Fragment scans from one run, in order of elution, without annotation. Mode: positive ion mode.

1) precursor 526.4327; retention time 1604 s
509.3996 100
327.1923 42
510.4102 37
283.1896 13
507.3730 12
315.2946 12
511.4097 12
339.2864 9
407.3144 9
524.5651 8
524.2991 8
419.3037 7
328.2098 7
133.0859 6
421.3483 6
95.0401 6
316.2704 6
509.6132 6
282.1165 6
100.0730 6
105.0603 5
328.3106 5

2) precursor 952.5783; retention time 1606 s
105.0661 100
133.0789 27
121.0555 21
937.5910 20
809.5641 18
504.3280 17
808.6042 16
119.0831 16
371.2104 12
283.0885 11
330.2779 11
309.2697 11
106.0829 11
293.0952 11
330.2254 11
410.2458 11
831.3864 11
523.2855 11
796.4698 11
327.1742 10
640.4561 10
414.4337 10

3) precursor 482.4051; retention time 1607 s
465.3742 100
283.1693 41
466.3887 22
315.3080 12
284.1725 10
480.2327 10
95.0792 8
423.3381 8
463.3454 7
480.4994 7
133.0813 6
467.3735 6
271.2752 6
360.2205 6
345.2370 5
105.0713 4
362.3119 4
329.1653 4
445.3285 4
431.2875 4
316.2813 4
340.1554 4

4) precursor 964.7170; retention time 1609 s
964.7152 100
948.6818 41
583.4229 21
599.4787 20
626.5072 17
387.2461 16
951.6837 16
496.3269 15
97.0600 15
105.0607 15
349.2497 15
582.5268 15
291.2074 14
423.3062 14
463.3040 14
718.5791 14
458.5605 13
499.6553 13
694.4780 13
701.1562 13
274.2008 12
311.2413 12

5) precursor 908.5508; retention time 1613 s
305.9788 100
426.0372 79
104.0965 77
309.0776 77
543.3817 77
567.3160 77
481.1665 76
640.4827 76
587.2017 71
366.1015 68
450.1406 68
357.0528 66
468.4006 65
486.1544 65
605.3112 65
343.2219 63
814.4199 61
345.1498 60
105.0677 58
847.1699 58
628.4419 56
442.3402 55

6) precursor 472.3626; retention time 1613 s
315.1813 100
291.2258 42
455.3435 26
316.1798 23
329.1866 17
305.2425 12
311.1908 11
456.3410 11
470.3164 11
121.0608 9
292.2347 9
317.1756 9
331.2457 7
285.1795 6
349.2734 6
289.2243 6
459.2803 6
91.0502 4
133.0771 4
271.1737 4
312.9753 4
107.0869 4

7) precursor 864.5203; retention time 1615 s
105.0693 100
848.4902 60
864.5162 42
849.4973 34
745.4588 20
425.2045 17
423.3012 16
302.9806 16
577.5049 16
340.4185 14
459.2908 14
583.2570 14
316.7253 14
378.2954 13
106.0683 13
133.0818 13
481.3343 13
331.2094 13
339.2921 13
312.1437 12
324.0954 12
389.0857 12

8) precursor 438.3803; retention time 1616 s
421.3514 100
385.3115 36
324.0897 20
315.2783 19
107.0834 15
422.3379 14
357.1492 11
113.1470 10
393.1323 10
133.0894 9
359.0105 9
285.1050 9
358.1349 9
407.2962 8
299.9974 8
405.2942 8
423.3459 8
333.3005 8
292.0576 8
419.8306 8
399.1750 8
357.3356 7

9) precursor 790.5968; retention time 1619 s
790.5859 100
773.5558 17
774.5650 13
425.2091 8
389.2587 6
775.5599 4
591.3513 4
315.2823 2
397.2380 2
390.2810 2
391.2207 2
445.3229 2
133.0959 1
89.0530 1
772.5471 1
773.7529 1
398.2359 1
592.3586 1
783.9384 1
729.5255 1
776.5197 1
309.1964 1

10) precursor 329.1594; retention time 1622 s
293.2391 100
118.9366 76
109.0985 74
128.9945 70
327.3228 64
94.0692 61
312.0650 48
115.0444 41
291.2635 39
327.2206 32
216.8256 27
313.2640 27
306.8825 26
193.9011 24

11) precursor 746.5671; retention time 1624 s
746.5620 100
729.5357 28
730.5296 10
547.3357 6
731.5339 3
425.2126 3
315.2940 2
133.0832 2
426.2195 1
271.2650 1
744.5936 1
353.2203 1
345.2386 1
309.1873 1
397.2518 1
733.4976 1

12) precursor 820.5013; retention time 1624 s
423.3080 100
105.0686 90
820.5056 81
699.4124 43
421.3027 42
804.4675 37
403.2195 33
329.1758 30
425.2030 23
807.5422 20
803.4814 19
365.3011 14
281.1961 14
338.2253 14
251.1407 14
388.8485 14
771.4950 13
269.1657 11
279.0331 11
281.0881 11
121.0635 11
296.2411 11

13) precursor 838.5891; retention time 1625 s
838.6016 100
437.2998 99
425.2085 69
340.2956 58
313.2752 38
314.2810 36
441.1790 35
439.2909 34
424.3215 29
339.2815 27
821.5829 24
539.3127 21
332.2787 20
254.1370 20
577.5226 19
406.1759 19
328.8772 18
381.1513 18
259.1318 17
361.1556 17
407.3234 17
437.4854 17

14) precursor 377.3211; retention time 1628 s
375.2469 100
320.2237 39
363.3188 38
133.0815 35
315.0147 29
315.2538 27
109.0973 26
339.3163 26
195.1161 24
275.2506 24
362.1824 23
341.2382 22
343.2883 22
264.0891 16
359.0400 12
359.3793 10
345.2198 8
323.3740 7
144.9896 7

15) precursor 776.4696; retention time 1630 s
105.0691 100
776.4719 61
655.3864 35
656.3850 26
759.4332 23
760.4402 19
551.3196 11
761.4755 10
106.0749 9
357.1671 8
477.2753 7
103.0640 7
456.1190 7
646.1479 7
657.3904 7
353.2277 6
419.2570 6
309.1887 6
552.3403 6
546.2744 6
271.9292 6
338.1112 6

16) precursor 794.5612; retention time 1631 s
794.5585 100
780.5490 38
777.5334 12
425.2137 7
779.5334 7
702.4685 6
133.1037 6
291.2324 6
778.5415 5
701.4668 4
786.5869 4
309.1850 4
661.4642 4
377.2134 4
716.5207 4
468.3665 3
105.0624 3
426.2442 3
518.3077 3
95.0751 3
307.1217 3
104.1300 3

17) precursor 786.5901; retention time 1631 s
786.6000 100
184.0771 10
124.9983 6
773.5640 3
104.1068 2
542.1652 1
522.3673 1
251.1160 1
98.9745 1
771.5708 1
783.2841 1
290.1639 1

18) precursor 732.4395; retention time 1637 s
611.3550 100
105.0671 95
507.2991 57
715.4136 29
612.3506 28
712.4534 24
593.5270 24
716.4210 23
594.5589 16
384.2609 14
730.5042 14
425.2074 13
717.4332 13
103.0523 12
330.1845 12
295.0811 12
589.5160 12
547.3290 11
508.2882 11
329.2014 10
730.2717 9
121.0631 9

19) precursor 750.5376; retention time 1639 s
750.5334 100
733.5048 17
747.5652 12
657.4555 12
748.5672 8
734.5026 7
658.4709 4
730.5577 3
292.2374 2
379.2787 2
131.0690 2
291.2467 2
277.2192 2
531.3209 2
731.5499 2
105.0682 2
133.0780 2
353.2117 2
273.2156 1
440.1376 1
335.2510 1
301.6724 1

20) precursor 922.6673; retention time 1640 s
279.2272 100
529.2492 92
543.3937 88
100.9993 81
286.9764 81
283.1757 78
796.6136 78
402.1955 76
270.0701 73
321.9659 73
907.6601 73
433.2770 71
907.3646 69
293.0466 66
308.2675 63
423.2815 59
801.9156 59
873.7567 59
405.8965 58
843.5139 58
347.1763 56
441.1458 56

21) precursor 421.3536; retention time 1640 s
407.3372 100
303.1054 14
351.3071 13
111.0266 10
296.2480 8
363.3092 7
133.0943 7
257.2353 6
298.3385 6
366.3085 6
302.0890 5
112.0879 5
141.1003 5
419.1362 5
109.1167 5
361.1406 5
297.3445 4
117.0878 4
121.0622 4
271.0222 4
419.3033 4
369.3139 4

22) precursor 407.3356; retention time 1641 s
92.0525 100
378.2272 98
389.2263 97
298.1193 95
174.0719 90
289.2319 84
405.2946 81
93.0676 79
272.0324 76
273.0241 74
282.1552 71
354.3342 64
365.1964 64
122.0614 62
371.3818 60
331.2190 57
405.1673 57
133.0778 55
405.4275 55
91.0450 53
379.4576 53
375.2898 50

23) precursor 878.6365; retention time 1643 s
863.6132 100
395.1312 88
331.1639 77
423.3093 76
557.4084 64
201.1145 61
99.0767 60
565.5810 60
429.0507 56
443.3078 55
457.1535 55
845.4741 54
324.1534 52
398.1777 52
416.3022 52
516.0417 52
740.5321 50
203.0200 49
409.2247 48
767.2194 46
597.1295 45
679.5846 45

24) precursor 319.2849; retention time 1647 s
317.1142 100
303.2297 98
143.0832 53
105.0593 40
107.0630 40
119.0858 37
149.0388 32
153.0921 31
117.0619 29
95.0819 28
116.8684 27
261.2207 26
97.0971 25
121.0915 23
304.2677 23
317.3012 21
286.0420 18
301.1356 12
285.0715 11
95.0265 9
304.0465 8

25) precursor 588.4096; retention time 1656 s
133.0824 100
297.2376 56
309.2968 55
285.2759 50
329.3057 45
283.0925 44
327.1956 41
327.2766 38
283.2543 37
311.2798 36
399.2639 34
117.0732 33
269.1519 29
276.1458 29
354.2306 29
573.4053 29
586.5389 28
306.1676 27
108.0461 26
329.1622 26
423.2166 26
300.2500 25

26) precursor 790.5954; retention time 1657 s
790.5859 100
773.5676 16
774.5649 11
591.3531 6
592.3862 5
133.0830 4
775.5645 3
354.2152 2
423.3033 2
309.1750 2
311.2268 2
124.1098 2
316.1318 2
397.2465 2
291.2404 1
736.8868 1
549.8318 1
456.3181 1
157.1205 1
327.2112 1
466.1542 1
546.3477 1

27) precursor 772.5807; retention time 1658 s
772.5744 100
755.5553 10
605.5571 9
756.5322 9
357.1487 7
677.4745 6
349.2942 5
413.2354 5
109.1103 4
423.2949 4
606.5573 4
335.7533 4
273.2109 4
321.7424 4
397.2665 4
110.0586 4
369.0213 4
389.3058 4
398.2342 4
497.2863 4
261.1401 4
345.0844 4

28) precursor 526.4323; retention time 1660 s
327.2015 100
509.4032 90
357.2787 70
526.4312 21
133.0846 21
510.4036 20
328.2051 12
315.2874 10
283.1757 8
358.2847 8
339.2682 8
421.3516 6
309.1876 5
271.2599 4
511.4056 4
465.3740 4
117.0904 4
107.0868 3

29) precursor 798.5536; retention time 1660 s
780.5538 100
781.5577 100
782.5642 40
781.8049 7
104.1063 6
784.3954 5
124.9968 5
423.2964 4
388.7595 4
400.2946 4
126.0044 4
791.9687 4
443.7556 3
780.0355 3
663.4617 3
734.4753 3
783.5740 3

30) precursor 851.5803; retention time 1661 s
373.0931 100
542.1656 71
423.3227 64
133.0827 53
261.2201 51
355.0735 50
343.7618 50
356.0635 46
360.0202 44
409.2547 42
502.1983 41
424.3074 38
285.2753 37
445.1503 37
454.0956 37
110.0783 36
333.2795 36
447.1853 36
834.1292 36
611.8526 35
415.2974 34
633.5156 34

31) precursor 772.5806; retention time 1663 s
772.5777 100
755.5510 14
756.5332 12
423.3080 8
115.0713 7
291.2098 4
157.1208 4
331.2479 4
349.2490 3
664.4529 3
97.0612 3
606.3854 3
407.3011 3
678.3533 3
570.8067 3
117.1154 3
336.8151 3
602.5209 3
307.2573 2
254.1976 2
306.7343 2
755.7809 2

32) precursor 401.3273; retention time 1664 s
295.2264 100
277.2134 95
365.3035 54
399.3115 41
278.2176 37
366.3104 19
95.0802 17
296.2385 11
121.1004 10
105.0686 10
113.0943 9
347.2966 8
367.3087 8
281.2187 7
119.0915 7
348.3087 6
111.0748 5
273.1994 5
399.1946 5
109.0877 5
347.3848 5
93.0653 4

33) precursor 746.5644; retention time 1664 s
746.5627 100
729.5315 18
547.3305 15
730.5345 9
548.3337 4
423.2976 3
315.2897 3
657.4569 2
503.3044 2
133.0917 2
529.3391 1
731.5493 1
397.2542 1
733.4890 1
455.2837 1
309.1928 1
549.3164 1
743.4883 1
597.4443 1
327.1985 1
424.3467 1
109.1092 1

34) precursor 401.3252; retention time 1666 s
295.2281 100
277.2146 78
365.3063 63
399.3102 26
95.0818 17
278.2147 16
296.2248 14
113.0947 13
366.3121 12
347.2903 9
121.0984 8
259.2031 7
97.0619 6
105.0693 6
273.2074 5
91.0472 5
107.0754 4
93.0624 4
111.0069 4
297.2316 4
293.2083 3
141.1296 3

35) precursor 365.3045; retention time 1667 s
251.0576 100
325.2014 96
277.2180 88
147.0630 51
295.2323 49
363.2080 48
92.0415 47
320.2830 45
109.0606 40
310.0604 40
105.0300 39
125.0880 39
296.2468 33
155.1042 31
320.1289 28
307.0851 27
151.1051 25
122.0985 22
281.7367 22
327.1799 22
114.8917 17
120.1288 12

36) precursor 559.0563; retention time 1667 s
423.3116 100
424.3076 39
133.0850 38
403.2291 30
543.3863 29
285.2813 19
542.3655 15
544.3832 15
309.1863 14
329.3005 13
265.1644 13
425.2983 12
117.0884 10
503.3022 10
349.8048 10
377.2183 10
556.5448 10
283.1824 9
321.1385 9
103.0730 8
353.2158 8
101.0567 8

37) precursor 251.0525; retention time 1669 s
95.0463 100
251.0491 77
93.0618 33
113.0116 31
131.0600 30
127.0577 18
172.0776 16

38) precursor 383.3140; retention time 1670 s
273.0282 100
295.2261 45
291.2305 35
251.0445 30
252.0471 26
91.0525 24
121.0694 24
103.0510 24
277.2253 23
119.0797 17
278.2037 15
381.3373 15
366.2939 14
342.1914 12
105.0607 12
297.2377 12
310.9623 11
153.0687 10
292.2658 10
339.2385 10
97.0600 10
271.0842 10

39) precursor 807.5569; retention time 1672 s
423.3153 100
807.5566 95
749.5170 82
750.5060 61
330.3038 40
291.2267 35
309.1836 34
424.3221 33
133.0865 28
286.2794 28
285.2816 27
799.5687 27
146.9869 27
350.2566 26
414.2676 26
564.3000 24
377.2161 22
329.3161 22
349.7753 21
291.9565 21
409.0490 21
296.1961 20

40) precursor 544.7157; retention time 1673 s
542.1501 100
285.2764 84
274.1775 52
131.0679 47
397.2512 41
353.2139 39
354.2167 36
310.1935 36
133.0961 35
292.0490 35
309.1923 34
371.2309 31
529.3548 30
427.1144 29
410.2894 29
426.1024 29
543.1708 25
281.1878 24
327.1944 24
293.0644 23
485.2902 23
265.1633 23

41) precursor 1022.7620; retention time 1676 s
1022.7567 100
1005.7249 5
1006.7256 4
751.5275 4
427.3271 4
117.0934 4
424.3015 3
115.0898 3
408.3157 3
465.3295 3
650.2469 3
349.2504 3
523.3703 3
627.4015 3
524.3791 2
1020.4967 2
423.2989 2
657.4711 2
426.1185 2
697.5076 2
754.4292 2
908.5076 2

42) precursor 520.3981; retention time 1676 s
288.0877 100
270.0839 36
117.0867 35
404.1339 25
446.1883 18
349.2584 18
330.1264 17
115.0744 16
407.3032 16
313.1820 14
518.3866 14
267.0624 13
312.1213 12
465.3500 11
300.0817 11
292.2158 11
479.3365 10
483.3670 10
97.0617 9
408.3154 9
416.1321 9
517.3496 8

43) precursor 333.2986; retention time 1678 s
331.2130 100
105.0668 81
291.1177 67
95.0917 51
295.2935 49
126.0402 48
107.0670 42
116.9918 40
287.1862 40
124.0841 36
227.1826 25
141.8600 18
331.0368 13
257.7730 8
273.9931 7

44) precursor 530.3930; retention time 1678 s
291.2330 100
311.1843 65
513.3786 55
328.2004 31
305.2508 23
133.0875 22
437.3308 21
327.1992 20
514.3672 19
530.3859 18
287.2363 18
510.4071 18
331.2684 15
107.0568 14
329.2145 14
511.4233 14
293.1666 13
121.0612 12
117.0913 11
312.1891 10
292.2431 10
330.3040 9

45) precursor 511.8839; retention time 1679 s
327.1980 100
412.4092 88
355.2567 63
349.2702 63
373.1163 59
133.0959 51
398.3957 43
280.2505 39
361.2771 39
493.4267 38
496.4025 35
270.0257 34
413.4059 33
293.2181 32
465.3939 32
495.5316 32
102.0637 31
106.0645 31
447.3522 31
96.0849 30
407.3008 30
374.1219 29

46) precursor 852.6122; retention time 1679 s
292.0575 100
542.1809 70
423.3022 42
680.9972 38
398.1768 36
703.1705 35
665.0256 34
163.1221 32
310.0813 31
341.2565 31
446.1789 30
288.2017 29
311.3029 29
343.1183 29
357.1373 29
777.5494 29
271.0938 28
343.2105 28
267.1691 27
365.1876 27
429.2538 26
500.3532 26

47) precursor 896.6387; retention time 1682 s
423.2991 100
553.0817 91
491.1850 88
623.4095 88
413.2708 75
564.2991 75
645.4548 73
329.9893 71
357.1403 71
735.4322 71
813.5103 71
351.0807 70
510.1035 68
429.2264 66
780.5381 66
786.6492 66
543.3699 64
627.1630 64
785.2864 64
335.0732 62
439.3376 62
653.5389 62

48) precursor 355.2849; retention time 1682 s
355.2821 100
109.0952 2
287.2486 2
105.0681 2
269.2214 1
340.2510 1
95.0843 1
282.2727 1
353.2402 1
290.2212 1
121.0683 1
93.0702 1
107.0853 1
99.0903 1
281.2845 1
283.2776 1
297.2747 1
339.3187 1
350.0038 1
261.2171 1
263.2156 1
291.1585 1

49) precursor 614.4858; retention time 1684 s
415.2550 100
614.4800 99
597.4581 55
598.4601 20
416.2575 19
291.2319 19
399.2338 14
601.4319 13
525.3745 11
315.2915 9
371.2255 7
133.0852 7
309.1900 6
599.4610 4
335.2525 4
327.1989 4
313.2030 4
553.4329 4
509.4060 3
397.2409 3
417.2616 3

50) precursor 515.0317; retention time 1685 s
357.1526 100
133.0841 69
105.0660 55
327.2051 52
358.1575 41
285.2884 39
416.2504 39
397.2557 36
513.5173 35
355.2648 34
292.2224 31
377.2734 30
497.4148 27
513.3461 26
393.8766 26
480.2867 26
97.0926 25
177.1061 23
149.1001 22
459.2757 22
135.0866 22
353.2458 22

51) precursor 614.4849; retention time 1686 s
614.4838 100
415.2513 86
597.4539 82
598.4584 29
416.2565 16
315.2884 11
133.0862 9
525.3871 9
601.4293 8
371.2244 7
309.1887 7
291.2382 6
283.1742 5
327.1976 4
599.4622 4
372.2332 4
397.2392 4
553.4410 4
353.2220 4
271.2526 3
417.2554 3
313.1919 3

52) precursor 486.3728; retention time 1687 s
305.2499 100
469.3501 42
285.1787 38
291.2370 31
283.1807 31
329.1982 23
107.0516 21
470.3362 20
484.4906 16
311.1959 16
335.2658 15
343.2045 15
133.0961 14
261.2118 13
435.3107 13
284.1745 13
91.0529 12
315.1747 12
135.0885 11
467.3694 10
347.2572 10
346.2918 10

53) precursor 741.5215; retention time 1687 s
133.0872 100
329.3033 100
285.2782 84
733.0071 83
350.2737 77
371.7905 57
733.5101 50
505.4144 47
328.2591 46
270.0399 45
318.2090 41
306.2521 41
709.4703 40
117.0883 40
567.4446 39
134.0830 38
305.7456 37
97.1003 37
706.3810 37
357.1385 36
423.3094 36
317.7026 36

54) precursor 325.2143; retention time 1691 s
325.2127 100
105.0688 40
102.0874 22
277.2239 22
131.0713 21
116.0757 20
139.0992 20
107.0732 16
275.2815 14
91.0454 13
156.8809 13
323.1059 10
290.2999 4
308.1912 4

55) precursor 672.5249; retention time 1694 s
672.5207 100
357.1454 45
423.3205 35
655.5061 23
359.1346 22
358.1539 22
463.3666 22
273.2476 16
656.5035 15
405.3022 15
117.0879 11
670.5000 11
577.3779 11
287.6861 11
399.1873 10
481.3961 10
590.3718 10
371.1717 9
306.2500 9
361.2964 9
336.2465 9
355.2241 9

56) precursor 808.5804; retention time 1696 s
808.5790 100
313.2760 13
792.5712 13
657.4507 11
551.4874 11
292.2341 9
357.1432 9
791.5511 9
109.0961 8
291.2293 8
146.9836 6
658.4650 6
793.5696 6
335.2423 5
539.3021 5
659.4490 4
317.2374 4
347.2433 4
121.0676 4
331.2723 4
274.2196 4
537.4686 4

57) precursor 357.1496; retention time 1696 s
355.2828 100
357.1474 99
321.2850 24
285.2485 5
303.2614 4
323.2760 4
285.1335 3
321.1703 3
355.1577 3
101.0750 3
273.1913 3

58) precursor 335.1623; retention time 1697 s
130.0377 100
125.0436 80
333.3308 80
266.1464 70
151.0932 65
319.3026 63
308.8979 60
320.3174 60
260.0774 58
322.2868 50
294.2077 48
262.1077 45
109.1019 43
289.2099 43
284.2920 28
152.1501 22
106.9767 18

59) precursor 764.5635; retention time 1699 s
613.4291 100
747.5222 61
291.2314 51
761.5947 40
748.5261 31
762.5583 26
335.2629 20
671.4627 19
614.4413 16
749.5250 13
323.1939 12
487.2870 11
357.1431 11
761.8624 10
343.2123 10
357.2175 10
261.2326 10
457.0673 10
91.0563 10
133.0928 10
672.4736 10
299.1873 9

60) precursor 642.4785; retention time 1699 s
255.2340 100
642.4758 67
625.4562 66
256.2411 20
626.4669 18
109.1008 17
627.4584 11
107.0806 11
459.2684 9
330.1981 8
387.3086 8
373.1228 7
639.3665 7
262.7107 7
431.3130 7
288.2157 6
309.1922 6
640.4108 5
105.0631 5
305.2577 5
353.2211 5
358.2715 5

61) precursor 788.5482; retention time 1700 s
124.9954 100
773.5452 100
335.2689 47
98.9798 42
665.2725 33
496.3284 32
270.0240 29
97.1050 29
553.4788 27
727.5392 27
774.5620 26
371.1470 24
413.3805 24
445.2498 24
634.9972 24
378.2785 24
450.3086 24
149.1605 23
307.1087 23
307.2789 23
309.2030 23
426.3456 22

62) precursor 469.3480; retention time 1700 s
415.3090 100
467.3424 49
397.3128 38
283.1750 36
172.0328 35
451.3558 31
324.3202 26
286.1333 25
133.0811 24
321.2368 24
284.3107 23
327.1858 23
137.0952 22
287.2347 22
303.2135 22
416.3169 21
419.8109 21
445.1314 21
455.3178 21
153.0789 20
321.3134 20
105.0761 20

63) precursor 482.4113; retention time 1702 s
283.1760 100
465.3779 35
133.0864 12
466.3784 12
284.1816 11

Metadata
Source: Bacteria (unidentified marine isolate)
Mass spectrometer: micrOTOF-Q II
Sample: insecticidal activity class: B; material: bacterial culture extract; medium: A1 liquid medium; method: C18 reverse phase, ESI positive, micrOTOF-Q II; extract: ethyl acetate
Project: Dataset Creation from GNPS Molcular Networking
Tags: Marine, Bacteria
